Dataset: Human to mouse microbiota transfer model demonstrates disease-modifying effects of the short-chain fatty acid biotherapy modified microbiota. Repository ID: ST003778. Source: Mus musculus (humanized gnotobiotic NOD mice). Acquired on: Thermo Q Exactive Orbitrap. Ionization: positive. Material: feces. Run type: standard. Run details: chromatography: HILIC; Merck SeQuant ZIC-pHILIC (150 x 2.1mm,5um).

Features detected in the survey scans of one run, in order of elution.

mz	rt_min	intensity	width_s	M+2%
401.248	10.46	9.4e4	33	-
138.055	10.46	9.3e4	31	-
424.865	10.48	2.7e5	47	-
362.023	10.48	1.7e5	16	-
196.061	10.48	1.4e5	18	-
166.108	10.48	1.3e5	19	-
462.851	10.48	1.1e5	18	-
195.089	10.48	9.4e4	17	-
195.996	10.49	1.2e5	8	-
253.924	10.49	1.2e5	17	-
648.817	10.49	1.1e5	32	-
100.124	10.51	5.0e5	4	-
343.154	10.51	1.1e5	22	-
198.186	10.51	1.1e5	17	-
212.014	10.51	1.0e5	9	-
262.144	10.51	9.7e4	10	-
105.954	10.51	9.2e4	28	-
302.565	10.53	1.4e5	14	-
132.102	10.54	3.5e5	16	-
101.118	10.54	1.6e5	4	-
274.936	10.54	1.5e5	41	-
212.176	10.54	1.2e5	5	-
239.150	10.54	9.5e4	10	-
358.896	10.54	9.3e4	7	-
208.939	10.54	8.8e4	9	-
204.124	10.56	2.1e5	10	-
352.876	10.56	1.3e5	44	-
486.836	10.56	1.2e5	9	-
442.902	10.56	1.1e5	10	-
120.972	10.56	1.0e5	17	-
338.211	10.57	1.3e5	14	-
130.061	10.57	1.3e5	13	-
136.950	10.57	1.0e5	13	-
147.113	10.57	9.4e4	10	-
682.521	10.59	1.0e5	12	-
261.088	10.61	5.6e5	14	-
100.086	10.61	1.6e5	20	-
283.070	10.61	1.2e5	12	-
212.015	10.62	1.3e5	9	-
472.379	10.62	1.3e5	7	-
163.133	10.62	1.0e5	10	-
226.937	10.62	9.3e4	21	-
100.107	10.64	3.5e5	11	-
392.287	10.64	1.4e5	41	-
413.791	10.64	1.2e5	18	-
453.410	10.65	1.6e5	8	-
501.141	10.65	1.3e5	10	-
342.266	10.65	1.3e5	33	-
118.050	10.65	9.9e4	23	-
205.084	10.67	5.8e5	21	-
192.157	10.67	1.7e5	5	-
126.055	10.67	9.5e4	9	-
157.170	10.67	8.8e4	13	-
129.102	10.67	8.7e4	13	-
172.170	10.68	1.1e5	24	-
182.154	10.68	9.7e4	24	-
100.140	10.70	1.0e5	10	-
118.065	10.70	1.0e5	16	-
340.327	10.72	1.6e5	17	-
113.035	10.72	9.9e4	10	-
133.065	10.73	4.1e5	36	-
360.181	10.75	1.2e5	11	-
277.731	10.75	1.1e5	10	-
418.850	10.75	9.1e4	12	-
212.011	10.76	1.1e5	20	-
348.257	10.78	1.2e5	15	-
170.082	10.78	9.9e4	24	-
100.125	10.80	2.5e5	6	-
105.070	10.80	1.5e5	42	-
193.135	10.80	1.3e5	40	-
170.141	10.80	1.1e5	22	-
472.378	10.81	1.4e5	11	-
104.075	10.81	8.8e4	10	-
144.066	10.84	3.6e5	45	-
212.061	10.84	2.8e5	9	-
340.192	10.84	1.7e5	7	-
246.033	10.84	1.3e5	13	-
486.944	10.84	1.3e5	7	-
212.057	10.86	3.4e5	11	-
100.100	10.86	3.0e5	17	-
340.182	10.86	1.7e5	10	-
345.073	10.86	1.6e5	13	-
440.909	10.86	1.2e5	16	-
180.103	10.86	1.0e5	39	-
162.099	10.86	9.2e4	12	-
88.076	10.87	2.6e5	24	-
212.123	10.87	2.1e5	10	-
183.065	10.87	1.7e5	28	-
118.065	10.87	1.1e5	62	-
312.004	10.87	9.8e4	12	-
227.139	10.87	9.3e4	38	-
248.150	10.89	2.8e5	12	-
206.040	10.89	2.6e5	14	-
340.316	10.89	1.4e5	17	-
274.988	10.89	1.3e5	15	-
163.133	10.89	1.0e5	13	-
122.060	10.89	1.0e5	23	-
208.170	10.89	1.0e5	18	-
212.079	10.90	3.5e5	9	-
402.961	10.90	2.6e5	16	-
203.107	10.90	1.4e5	10	-
212.179	10.90	1.3e5	7	-
447.002	10.90	1.1e5	9	-
200.033	10.90	1.1e5	11	-
654.907	10.90	1.0e5	16	-
256.166	10.90	1.0e5	27	-
403.038	10.92	2.1e5	13	-
446.925	10.92	1.3e5	15	-
145.050	10.92	1.2e5	16	-
261.122	10.92	1.1e5	51	-
215.176	10.92	1.1e5	30	-
185.202	10.92	1.0e5	15	-
164.093	10.92	9.3e4	30	-
318.978	10.94	4.6e5	17	-
424.942	10.94	2.2e5	14	-
140.046	10.94	2.2e5	13	-
380.978	10.94	1.9e5	16	-
212.138	10.94	1.5e5	6	-
464.961	10.94	1.1e5	14	-
424.103	10.94	1.1e5	8	-
183.102	10.94	1.0e5	31	-
288.016	10.94	9.6e4	6	-
204.050	10.95	2.1e5	15	-
632.926	10.95	1.6e5	17	-
453.410	10.95	1.3e5	9	-
570.926	10.95	1.2e5	11	-
365.207	10.95	1.2e5	25	-
151.059	10.95	9.9e4	6	-
352.954	10.95	9.8e4	5	-
548.943	10.95	8.7e4	10	-
187.043	10.97	2.6e5	13	-
340.960	10.97	2.3e5	18	-
194.109	10.97	1.1e5	8	-
202.013	10.98	3.8e5	14	-
212.068	10.98	3.0e5	11	-
397.128	10.98	1.6e5	16	-
186.031	10.98	9.8e4	11	-
380.953	11.00	1.4e5	18	-
132.102	11.01	3.0e5	22	-
141.051	11.01	1.2e5	35	-
702.496	11.01	1.1e5	8	-
209.069	11.01	9.7e4	15	-
564.837	11.01	9.2e4	5	-
153.074	11.01	9.0e4	29	-
88.076	11.03	2.2e5	6	-
362.023	11.03	1.1e5	57	-
101.119	11.03	1.1e5	36	-
679.572	11.03	1.0e5	55	-
208.021	11.03	8.9e4	8	-
187.069	11.04	1.8e5	14	-
182.191	11.04	1.5e5	17	-
227.066	11.04	1.3e5	15	-
294.207	11.04	1.2e5	15	-
213.178	11.06	2.1e5	16	-
131.163	11.06	1.0e5	14	-
125.038	11.06	9.8e4	17	-
174.113	11.06	9.6e4	48	-
92.042	11.06	8.8e4	20	-
212.033	11.08	1.9e5	126	-
132.066	11.08	1.1e5	84	-
158.097	11.08	9.8e4	75	-
144.102	11.08	9.1e4	13	-
350.268	11.09	9.6e4	15	-
212.062	11.11	3.4e5	10	-
452.358	11.11	1.2e5	7	-
358.895	11.11	1.1e5	20	-
221.118	11.11	1.1e5	33	-
679.452	11.11	1.0e5	20	-
182.024	11.11	9.5e4	9	-
352.176	11.12	2.1e5	17	-
453.410	11.12	1.5e5	7	-
114.055	11.12	1.5e5	31	-
208.939	11.12	1.2e5	49	-
194.045	11.12	1.1e5	6	-
228.123	11.14	1.6e5	56	-
236.181	11.14	1.1e5	8	-
128.107	11.14	8.9e4	9	-
88.076	11.15	2.1e5	10	-
373.258	11.15	1.2e5	9	-
365.207	11.15	1.2e5	27	-
663.848	11.15	1.1e5	10	-
340.042	11.17	9.5e4	15	-
524.813	11.17	9.1e4	16	-
172.097	11.19	1.4e5	28	-
418.850	11.19	1.3e5	21	-
640.832	11.20	1.2e5	14	-
564.834	11.20	1.2e5	25	-
187.145	11.20	1.1e5	11	-
480.853	11.20	1.0e5	13	-
212.129	11.22	3.7e5	10	-
212.056	11.22	2.7e5	9	-
112.051	11.22	1.8e5	15	-
212.176	11.22	1.7e5	35	-
340.328	11.22	1.6e5	12	-
462.851	11.22	1.2e5	29	-
648.818	11.22	9.4e4	26	-
184.065	11.23	3.3e5	14	-
738.811	11.23	1.3e5	16	-
121.040	11.23	1.1e5	32	-
360.181	11.23	1.0e5	32	-
